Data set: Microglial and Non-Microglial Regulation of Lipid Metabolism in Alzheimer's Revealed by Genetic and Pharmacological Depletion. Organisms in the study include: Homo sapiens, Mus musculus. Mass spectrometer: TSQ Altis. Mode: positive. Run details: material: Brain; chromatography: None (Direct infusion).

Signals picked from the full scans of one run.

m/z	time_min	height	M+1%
781.0	5.59	4.3e5	-
916.7	5.59	3.8e5	-
880.6	5.60	8.7e5	-
615.4	5.64	4.5e5	-
859.5	5.64	4.4e5	-
901.5	5.66	7.4e5	-
902.2	5.66	7.2e5	38
869.4	5.66	3.8e5	-
639.3	5.67	3.9e5	-
948.8	5.71	6.8e5	67
786.7	5.71	6.0e5	-
645.4	5.71	4.0e5	-
807.4	5.72	4.3e5	-
971.7	5.72	3.9e5	-
897.4	5.72	3.9e5	-
948.5	5.75	4.3e5	-
902.6	5.76	6.3e5	-
616.9	5.76	3.9e5	-
710.4	5.78	8.7e5	-
779.6	5.78	5.4e5	-
653.4	5.78	4.3e5	-
726.5	5.80	7.8e5	39
943.7	5.80	4.0e5	-
950.6	5.83	5.8e5	-
982.6	5.83	4.1e5	-
874.6	5.85	3.9e5	-
838.6	5.86	5.1e5	-
777.9	5.87	3.9e5	-
601.3	5.90	5.5e5	-
913.6	5.90	3.8e5	-
973.4	5.90	3.8e5	-
898.3	5.91	4.0e5	-
978.5	5.91	4.0e5	-
780.8	5.93	5.1e5	-
899.8	5.94	4.2e5	-
820.9	5.94	3.9e5	-
627.5	5.95	5.1e5	-
990.1	5.95	4.0e5	-
828.5	5.97	5.2e5	-
830.6	5.97	4.5e5	-
715.4	5.99	3.9e5	-
991.4	5.99	3.9e5	57
811.5	6.03	1.1e6	-
838.7	6.05	5.6e5	-
779.7	6.07	4.8e5	-
736.6	6.07	4.6e5	-
998.4	6.07	4.3e5	-
846.1	6.07	3.9e5	-
640.3	6.07	3.8e5	-
882.9	6.09	4.4e5	-
829.7	6.09	3.8e5	-
938.5	6.13	4.0e5	-
754.2	6.14	6.3e5	-
674.5	6.14	4.3e5	-
852.1	6.14	4.3e5	-
631.1	6.15	6.9e5	-
915.6	6.15	5.1e5	-
914.6	6.15	4.7e5	-
630.3	6.15	3.8e5	-
888.5	6.17	6.3e5	53
996.5	6.17	6.0e5	66
760.8	6.18	4.0e5	-
631.4	6.19	5.9e5	-
779.5	6.22	9.7e5	-
778.1	6.22	4.0e5	-
937.7	6.23	3.8e5	-
659.6	6.25	5.8e5	-
987.5	6.25	4.5e5	-
896.2	6.25	3.9e5	-
752.5	6.29	7.6e5	-
970.5	6.29	4.3e5	-
691.1	6.29	3.9e5	-
882.5	6.31	3.8e5	-
746.5	6.34	4.3e5	-
885.4	6.37	6.3e5	-
884.5	6.37	5.5e5	-
883.5	6.38	4.0e5	-
836.0	6.38	3.9e5	-
980.4	6.39	4.1e5	-
786.1	6.42	4.2e5	-
921.4	6.43	4.2e5	-
886.9	6.45	3.9e5	82
940.6	6.50	4.2e5	-
982.9	6.51	4.8e5	-
757.5	6.53	4.8e5	-
833.8	6.54	4.4e5	-
776.6	6.57	6.1e5	-
772.6	6.69	4.1e5	-
899.2	6.69	3.8e5	86
754.8	6.71	5.1e5	-
779.9	6.71	4.2e5	-
711.9	6.73	4.4e5	-
934.4	6.78	4.3e5	-
980.7	6.78	3.9e5	-
928.6	6.79	6.1e5	-
786.7	6.82	4.9e5	-
758.3	6.83	4.4e5	-
897.5	6.85	3.9e5	-
651.7	6.90	4.2e5	-
700.0	6.90	3.9e5	-
